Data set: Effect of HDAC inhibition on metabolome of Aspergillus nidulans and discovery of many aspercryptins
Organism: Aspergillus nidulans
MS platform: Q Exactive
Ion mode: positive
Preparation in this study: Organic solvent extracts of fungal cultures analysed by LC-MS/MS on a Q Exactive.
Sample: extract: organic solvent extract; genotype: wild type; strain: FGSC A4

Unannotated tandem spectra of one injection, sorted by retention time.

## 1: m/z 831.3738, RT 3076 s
Vs (70-100%): 283.0599; 351.1225
S (30-70%): 179.0339; 203.0702; 205.0859; 301.0703; 339.1225; 407.1853
M (10-30%): 151.0389; 163.0753; 167.0339; 189.0546; 191.1066; 203.1066; 217.0859; 221.0808; 229.0858; 273.1481; 293.0806; 323.0909; 323.1272; 333.1122; 337.1065; 405.1695; 406.1727; 419.1849; 603.1643; 621.1766

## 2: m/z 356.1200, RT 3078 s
Vs (70-100%): 283.0595
S (30-70%): 301.0701
M (10-30%): 179.0338
W (0-10%): 123.0442; 255.0649; 257.0806; 299.0547; 337.1066

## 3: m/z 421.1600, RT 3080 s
Vs (70-100%): 334.1197
M (10-30%): 279.0651; 345.1120; 363.1225; 375.1590; 385.1432; 403.1539; 421.1645
W (0-10%): 293.0809; 316.1093; 317.1170; 319.0963; 333.1120; 335.0922; 335.1230; 361.1070; 389.1382; 404.1585

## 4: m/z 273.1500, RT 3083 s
Vs (70-100%): 167.0339; 255.0650
S (30-70%): 273.1483
M (10-30%): 149.0233; 205.0859; 217.0859
W (0-10%): 69.0706; 109.1015; 111.0444; 143.0703; 151.0389; 161.0808; 168.0373; 191.0701; 235.0964; 256.0684

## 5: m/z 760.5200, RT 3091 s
Vs (70-100%): 184.0733
S (30-70%): 329.2473
M (10-30%): 185.0767
W (0-10%): 89.0602; 111.1171; 133.0860; 133.1012; 147.1168; 257.2262; 330.2506

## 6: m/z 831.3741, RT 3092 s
Vs (70-100%): 283.0601; 351.1226
S (30-70%): 203.0703; 205.0859; 339.1226; 407.1853
M (10-30%): 151.0391; 167.0340; 179.0340; 191.1067; 203.1066; 217.0860; 229.0862; 293.0807; 301.0706; 323.0914; 323.1281; 405.1694; 603.1648; 621.1754
W (0-10%): 163.0753; 189.0547; 273.1485; 333.1115; 337.1066; 369.1337; 406.1728; 419.1853

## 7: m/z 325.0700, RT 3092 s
Vs (70-100%): 325.0705
S (30-70%): 268.0684
M (10-30%): 256.0684; 267.0651; 282.0841
W (0-10%): 69.0706; 70.0740; 255.0650; 257.0703; 269.0445; 269.0706; 281.0805; 283.0605; 283.0857; 296.0999; 297.0760; 306.1204; 310.0471

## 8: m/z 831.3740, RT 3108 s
Vs (70-100%): 283.0600; 351.1225
S (30-70%): 203.0704; 203.1067; 205.0859; 301.0706; 339.1226; 407.1852
M (10-30%): 167.0339; 179.0338; 191.1065; 217.0859; 229.0860; 273.1482; 293.0807; 323.1277; 419.1852; 603.1639
W (0-10%): 69.0706; 151.0390; 163.0753; 189.0545; 323.0919; 333.1118; 337.1066; 369.1329; 405.1693; 621.1752

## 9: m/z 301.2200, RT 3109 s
Vs (70-100%): 283.0598
S (30-70%): 255.0649
M (10-30%): 123.0442; 167.0338; 227.0701; 284.0631
W (0-10%): 133.1012; 149.0233; 153.0546; 173.1325; 179.0338; 239.0700; 256.0683; 257.0806

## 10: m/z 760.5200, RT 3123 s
Vs (70-100%): 184.0733
M (10-30%): 185.0768; 329.2473
W (0-10%): 89.0603; 111.1171; 133.0860; 133.1012; 257.2263; 405.1695

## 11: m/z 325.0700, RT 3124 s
Vs (70-100%): 325.0704
M (10-30%): 307.1327
W (0-10%): 69.0706; 255.0648; 256.0685; 267.0652; 268.0684; 269.0443; 269.0686; 281.0439; 282.0840; 283.0601; 297.0758; 307.0970; 308.1362; 310.0470

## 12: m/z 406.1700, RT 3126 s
Vs (70-100%): 406.1725
S (30-70%): 351.1223
M (10-30%): 203.1065; 283.0599; 333.1117; 339.1224; 387.1587
W (0-10%): 69.0706; 167.0338; 189.0545; 203.0702; 205.0858; 229.0858; 279.0649; 293.0804; 315.1012; 321.1119; 323.1274; 334.1168; 335.1232; 337.1066; 349.1068; 350.1108; 363.1225; 364.1256; 377.1380; 388.1622; 389.1748

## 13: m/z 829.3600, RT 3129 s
Vs (70-100%): 405.1692
M (10-30%): 333.1118; 417.1693
W (0-10%): 337.1066; 387.1588; 406.1727; 473.2319

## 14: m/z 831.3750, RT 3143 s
Vs (70-100%): 407.1853
S (30-70%): 339.1226; 351.1225; 405.1696; 406.1730
M (10-30%): 283.0601; 408.1888; 419.1851
W (0-10%): 69.0703; 179.0338; 184.0735; 191.1067; 203.0702; 203.1066; 205.0859; 267.0652; 285.0759; 293.0804; 301.0709; 329.2474; 333.1121; 334.1153; 335.1288; 340.1259; 365.1379; 369.1334; 417.1698; 418.1731

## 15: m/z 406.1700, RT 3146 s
Vs (70-100%): 406.1725
S (30-70%): 351.1222
M (10-30%): 333.1117; 339.1223; 387.1587
W (0-10%): 69.0706; 203.1064; 279.0648; 283.0602; 293.0801; 307.0957; 316.1084; 321.1121; 334.1170; 335.1262; 347.1274; 349.1067; 350.1107; 363.1223; 364.1259; 365.1380; 377.1380; 378.1413; 388.1621

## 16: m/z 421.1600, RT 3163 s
Vs (70-100%): 334.1196
S (30-70%): 345.1119; 385.1431; 389.1380; 403.1538
M (10-30%): 98.9846; 279.0650; 333.1119; 361.1067; 363.1224; 375.1588; 421.1642
W (0-10%): 69.0706; 71.0862; 175.0754; 219.0651; 253.2159; 295.0601; 317.1172; 319.0963; 321.1121; 335.0914; 335.1231; 353.1018; 386.1462; 387.1588; 390.1417; 404.1590

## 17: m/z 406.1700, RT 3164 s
Vs (70-100%): 406.1726
S (30-70%): 351.1223
M (10-30%): 323.1275; 333.1117; 335.1274; 339.1223; 347.1638; 349.1068; 377.1743; 387.1588; 389.1744
W (0-10%): 203.1066; 279.0649; 283.0600; 321.1119; 334.1175; 337.1068; 344.1405; 348.1674; 350.1104; 359.1639; 360.1671; 363.1223; 363.1585; 365.1382; 377.1387; 378.1777; 388.1623

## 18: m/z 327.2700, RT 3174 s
Vs (70-100%): 327.2679
S (30-70%): 271.0599
W (0-10%): 69.0706; 83.0861; 95.0164; 95.0860; 98.9846; 109.0651; 159.1168; 174.9922; 272.0633; 284.2945

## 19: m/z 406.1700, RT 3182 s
Vs (70-100%): 406.1728
S (30-70%): 351.1225
M (10-30%): 323.1277; 333.1120; 335.1275; 339.1227; 347.1639; 349.1070; 377.1747; 387.1590; 389.1747
W (0-10%): 69.0706; 203.1066; 279.0651; 283.0601; 321.1121; 334.1178; 337.1068; 344.1405; 348.1675; 350.1105; 359.1641; 363.1230; 363.1584; 365.1384; 377.1380; 378.1779; 388.1625

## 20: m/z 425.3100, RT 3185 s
Vs (70-100%): 283.0598
S (30-70%): 301.0704
M (10-30%): 69.0706; 179.0338; 339.1224; 351.1224; 407.1849
W (0-10%): 123.0442; 167.0338; 191.1066; 203.1065; 205.0859; 255.0649; 257.0807; 284.0632; 302.0737; 313.0704; 323.1276; 340.1258; 356.1207; 365.1384; 369.1330; 389.1745; 406.1727; 408.1885

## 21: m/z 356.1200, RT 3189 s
Vs (70-100%): 283.0599
S (30-70%): 301.0705; 356.1207
M (10-30%): 299.0549
W (0-10%): 123.0443; 179.0339; 249.1848; 255.0651; 257.0807; 300.0583; 327.1225; 337.1070; 339.1229

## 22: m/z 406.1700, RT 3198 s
Vs (70-100%): 406.1728
S (30-70%): 351.1225
M (10-30%): 321.1121; 323.1277; 337.1069; 339.1227; 349.1070; 387.1590; 389.1748
W (0-10%): 69.0706; 203.1067; 279.0651; 283.0601; 333.1119; 334.1181; 335.1272; 338.1104; 347.1640; 348.1678; 350.1111; 359.1642; 363.1228; 363.1581; 365.1382; 377.1381; 377.1747; 378.1774; 388.1626

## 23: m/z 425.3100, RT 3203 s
Vs (70-100%): 283.0598
S (30-70%): 301.0704
M (10-30%): 69.0706; 179.0338; 339.1225; 351.1224; 407.1850
W (0-10%): 123.0442; 167.0338; 191.1066; 203.1066; 255.0650; 257.0807; 284.0633; 302.0737; 313.0704; 323.1276; 355.1174; 356.1207; 365.1382; 369.1330; 389.1744; 408.1887

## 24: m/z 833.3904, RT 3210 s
Vs (70-100%): 205.0859; 235.0964
S (30-70%): 167.0339; 203.0702; 217.0858; 273.1483
M (10-30%): 219.1015; 233.0808; 271.0963; 271.1327; 297.0756; 303.2317; 315.0861; 341.0654; 445.0917
W (0-10%): 151.0389; 181.0494; 184.0734; 187.0965; 206.0893; 221.0808; 297.0393; 323.0547; 339.1225; 365.1019; 419.1123; 487.1747; 513.1545

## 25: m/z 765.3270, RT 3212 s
Vs (70-100%): 205.0859
S (30-70%): 167.0339; 203.0702; 235.0964; 273.1483
M (10-30%): 217.0859; 219.1015; 297.0756; 341.0654; 445.0917
W (0-10%): 137.0234; 149.0232; 151.0389; 181.0495; 206.0892; 221.0807; 233.0808; 271.0964; 271.1326; 285.0392; 297.0395; 315.0861; 323.0549; 365.1019; 419.1126; 487.1755; 513.1543; 575.5027

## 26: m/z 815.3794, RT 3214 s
Vs (70-100%): 205.0860
S (30-70%): 167.0340; 184.0734; 203.0703; 235.0965; 273.1484; 329.2475
M (10-30%): 187.0965; 217.0860; 219.1016; 233.0808; 271.1328; 297.0756; 341.0656
W (0-10%): 89.0602; 133.0861; 149.0233; 151.0390; 221.0809; 271.0964; 297.0398; 309.0755; 330.2507; 339.2888; 365.1022; 445.0922; 513.1548; 599.5033

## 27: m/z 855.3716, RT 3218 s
Vs (70-100%): 717.2305
S (30-70%): 391.1152; 513.1523
M (10-30%): 89.0603; 133.0861; 187.0967; 325.2737; 349.1047; 363.1202; 373.1046; 377.0995; 445.1622; 577.5192; 681.2097; 699.2200
W (0-10%): 184.0733; 213.0160; 321.0364; 346.1171; 347.0890; 348.0970; 378.1069; 392.1211; 423.3473; 495.1414; 578.5222; 701.2363; 718.2343

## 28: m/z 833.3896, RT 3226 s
Vs (70-100%): 205.0859; 217.0859
S (30-70%): 203.0702; 235.0964; 273.1484
M (10-30%): 167.0339; 219.1015; 271.1328; 297.0755; 315.0862; 341.0654; 445.0919
W (0-10%): 149.0233; 151.0390; 215.0701; 221.0809; 233.0809; 271.0963; 285.0756; 297.0394; 303.2315; 309.0757; 323.0548; 339.1224; 365.1018; 419.1120; 487.1751; 513.1545

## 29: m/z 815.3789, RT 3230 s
Vs (70-100%): 205.0860
S (30-70%): 167.0340; 184.0735; 203.0704; 217.0860; 235.0965; 273.1485
M (10-30%): 219.1016; 233.0810; 271.1327; 297.0757; 309.0756; 329.2475; 341.0655
W (0-10%): 89.0603; 149.0233; 151.0390; 187.0966; 215.0704; 221.0809; 271.0962; 297.0397; 365.1023; 365.1372; 445.0917; 487.1758; 513.1558; 599.5044

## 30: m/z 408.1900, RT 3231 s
Vs (70-100%): 389.1743
S (30-70%): 321.1118; 390.1777
M (10-30%): 69.0706; 322.1152; 351.1225; 408.1891
W (0-10%): 167.0338; 203.1065; 205.0859; 205.1222; 257.2261; 283.0599; 285.0756; 323.1299; 333.1118; 334.1152; 335.1288; 339.1225; 347.1276; 352.1259; 391.1805

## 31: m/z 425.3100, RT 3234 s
Vs (70-100%): 283.0598
S (30-70%): 301.0704
M (10-30%): 69.0706; 123.0442; 179.0338; 339.1225; 351.1224; 407.1851
W (0-10%): 167.0339; 191.1065; 203.1065; 205.0858; 255.0649; 257.0806; 267.0650; 284.0632; 302.0738; 313.0703; 323.1277; 335.1274; 356.1207; 357.1341; 369.1330; 389.1745; 408.1885

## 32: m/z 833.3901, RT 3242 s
Vs (70-100%): 205.0860; 235.0965
S (30-70%): 167.0340; 203.0703; 217.0860; 273.1485
M (10-30%): 219.1016; 233.0809; 271.0966; 271.1329; 297.0757; 303.2319; 315.0860; 341.0656; 445.0919; 513.1547
W (0-10%): 151.0390; 181.0496; 184.0734; 187.0966; 221.0809; 285.0761; 297.0395; 309.0756; 323.0551; 365.1021; 419.1122; 487.1750

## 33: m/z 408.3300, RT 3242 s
Vs (70-100%): 389.1744
S (30-70%): 321.1119; 390.1777
M (10-30%): 69.0706; 322.1153; 408.3257
W (0-10%): 323.1291; 324.1310; 333.1119; 334.1154; 347.1277; 351.1227; 391.1807

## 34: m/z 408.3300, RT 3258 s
Vs (70-100%): 323.1275
S (30-70%): 324.1309
M (10-30%): 321.1121; 389.1745; 408.3258
W (0-10%): 69.0706; 322.1155; 325.1337; 390.1779

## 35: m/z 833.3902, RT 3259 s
Vs (70-100%): 205.0860; 235.0965
S (30-70%): 167.0340; 203.0703; 217.0860; 273.1485
M (10-30%): 184.0735; 219.1016; 233.0809; 271.1329; 297.0757; 303.2318; 315.0862; 341.0656; 445.0921
W (0-10%): 89.0602; 133.0859; 151.0390; 215.0704; 221.0810; 271.0965; 309.0760; 323.0553; 323.1278; 339.1233; 365.1023; 398.2323; 513.1556

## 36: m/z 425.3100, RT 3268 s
Vs (70-100%): 283.0598
S (30-70%): 301.0704; 407.1849
M (10-30%): 69.0706; 179.0338; 339.1225; 351.1224
W (0-10%): 123.0442; 167.0338; 191.1066; 203.1065; 255.0650; 257.0806; 284.0632; 302.0738; 313.0705; 323.1276; 324.1313; 325.1436; 335.1273; 352.1259; 357.1335; 369.1330; 379.1903; 389.1746; 407.2936; 408.1884; 425.3045

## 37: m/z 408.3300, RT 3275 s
Vs (70-100%): 323.1276
S (30-70%): 324.1310; 389.1744; 408.3257
M (10-30%): 321.1120; 390.1779
W (0-10%): 69.0706; 322.1156; 325.1427; 326.1466; 349.1433; 351.1226; 379.1902; 380.1938; 391.2992

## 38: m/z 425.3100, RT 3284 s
Vs (70-100%): 407.1849
M (10-30%): 283.0599; 323.1274; 325.1431; 379.1901; 408.1883
W (0-10%): 69.0706; 179.0338; 203.1065; 301.0705; 322.1196; 324.1335; 335.1274; 339.1226; 351.1224; 369.1331; 377.1743; 389.1744

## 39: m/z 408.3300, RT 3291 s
Vs (70-100%): 323.1277; 408.3259
S (30-70%): 324.1312
M (10-30%): 321.1122; 325.1442; 379.1905; 389.1747; 390.1781
W (0-10%): 69.0706; 71.0863; 83.0862; 188.1071; 203.1068; 307.1329; 322.1163; 326.1467; 333.1121; 335.1277; 339.1227; 349.1436; 351.1228; 352.1261; 377.1745; 380.1939; 389.2839; 390.2872; 391.1807; 391.2994

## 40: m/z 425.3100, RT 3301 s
Vs (70-100%): 407.1851
S (30-70%): 283.0600
M (10-30%): 69.0706; 179.0339; 203.1066; 301.0705; 323.1276; 325.1433; 351.1225; 379.1903; 408.1885
W (0-10%): 123.0443; 167.0339; 175.1118; 255.0652; 257.0808; 284.0634; 302.0739; 322.1198; 324.1333; 335.1276; 339.1228; 352.1260; 369.1331; 377.1737; 389.1747; 407.2947; 425.3046

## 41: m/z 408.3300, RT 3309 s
Vs (70-100%): 408.3258
S (30-70%): 323.1277
M (10-30%): 321.1121; 324.1311; 389.1746
W (0-10%): 69.0706; 71.0863; 83.0862; 149.0234; 167.0340; 188.1070; 267.0652; 267.1743; 283.0599; 322.1158; 325.1450; 326.1467; 333.1117; 335.1279; 339.1227; 351.1226; 352.1261; 379.1909; 380.1942; 389.2838; 390.1780; 390.2871; 391.2992

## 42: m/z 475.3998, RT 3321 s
Vs (70-100%): 171.0139
S (30-70%): 239.1128; 391.3056; 475.3997
M (10-30%): 153.0033; 155.0190; 223.1180
W (0-10%): 69.0706; 81.0704; 83.0861; 89.0602; 95.0860; 109.1014; 125.1327; 133.0861; 172.0131; 221.1022; 325.2735; 389.2900; 392.3078; 407.3006; 441.2994; 457.3893

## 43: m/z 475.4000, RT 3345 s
Vs (70-100%): 171.0140
S (30-70%): 239.1129; 391.3057; 475.4000
M (10-30%): 153.0034; 155.0190; 223.1180
W (0-10%): 69.0706; 81.0705; 83.0862; 93.0704; 95.0861; 109.1015; 121.0652; 123.1171; 125.1328; 172.0131; 191.1069; 221.1024; 303.2318; 305.2474; 389.2905; 397.3104; 407.3001; 425.3050; 439.3203; 443.3160; 457.3897

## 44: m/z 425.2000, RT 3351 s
Vs (70-100%): 283.0599
S (30-70%): 301.0705; 407.1851
M (10-30%): 69.0706; 179.0339; 323.1276; 339.1227; 351.1226
W (0-10%): 83.0861; 123.0442; 125.1326; 167.0339; 191.1065; 203.1066; 255.0650; 257.0807; 271.0599; 284.0634; 288.0580; 313.0705; 325.1432; 338.1110; 369.1331; 379.1903; 389.1745; 406.1724; 407.2941; 408.1886

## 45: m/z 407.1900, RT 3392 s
Vs (70-100%): 389.1744
S (30-70%): 321.1119
M (10-30%): 69.0706; 323.1277; 390.1780; 407.1853
W (0-10%): 189.0910; 265.1584; 322.1152; 333.1121; 339.1225; 347.1279; 351.1228; 389.2843

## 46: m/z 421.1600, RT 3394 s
Vs (70-100%): 345.1119; 385.1431; 403.1537
S (30-70%): 361.1068; 363.1224; 375.1589
M (10-30%): 98.9846; 171.1379; 333.1118; 334.1195
W (0-10%): 57.0707; 69.0706; 71.0862; 204.1144; 219.0650; 279.0652; 283.2057; 335.0912; 346.1153; 364.1258; 365.1379; 367.1322; 376.1629; 386.1463; 388.1300; 389.1378; 404.1571; 421.1645

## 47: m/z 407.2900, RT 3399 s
Vs (70-100%): 389.1743
S (30-70%): 321.1119
M (10-30%): 69.0706; 323.1276; 390.1779; 407.2946
W (0-10%): 71.0862; 83.0861; 189.0910; 241.1585; 265.1585; 283.0598; 322.1153; 324.1313; 333.1118; 339.1229; 347.1276; 351.1226; 389.2832

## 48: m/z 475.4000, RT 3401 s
Vs (70-100%): 171.0140
S (30-70%): 239.1129; 391.3057; 475.3999
M (10-30%): 153.0034; 155.0190; 223.1180; 315.2318
W (0-10%): 69.0706; 137.0083; 194.0300; 221.1022; 333.2422; 389.2893; 392.3079; 407.3003; 439.3568

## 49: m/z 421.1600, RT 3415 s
Vs (70-100%): 171.1379
M (10-30%): 172.1412; 345.1119; 385.1432; 403.1538
W (0-10%): 57.0707; 98.9846; 333.1121; 361.1068; 363.1225; 375.1589

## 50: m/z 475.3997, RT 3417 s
Vs (70-100%): 171.0140
S (30-70%): 239.1129; 391.3058; 475.3999
M (10-30%): 153.0035; 155.0190; 223.1180
W (0-10%): 69.0706; 83.0861; 109.1014; 172.0130; 194.0299; 221.1024; 240.1129; 315.2318; 392.3072; 407.3007

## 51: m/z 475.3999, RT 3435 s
Vs (70-100%): 171.0139
S (30-70%): 239.1129; 391.3056; 475.3997
M (10-30%): 153.0033; 155.0190; 223.1180
W (0-10%): 69.0706; 83.0861; 95.0860; 172.0129; 194.0301; 221.1024; 240.1138; 307.2634; 313.2735; 315.2321; 392.3075; 407.3005; 441.3211; 457.3903
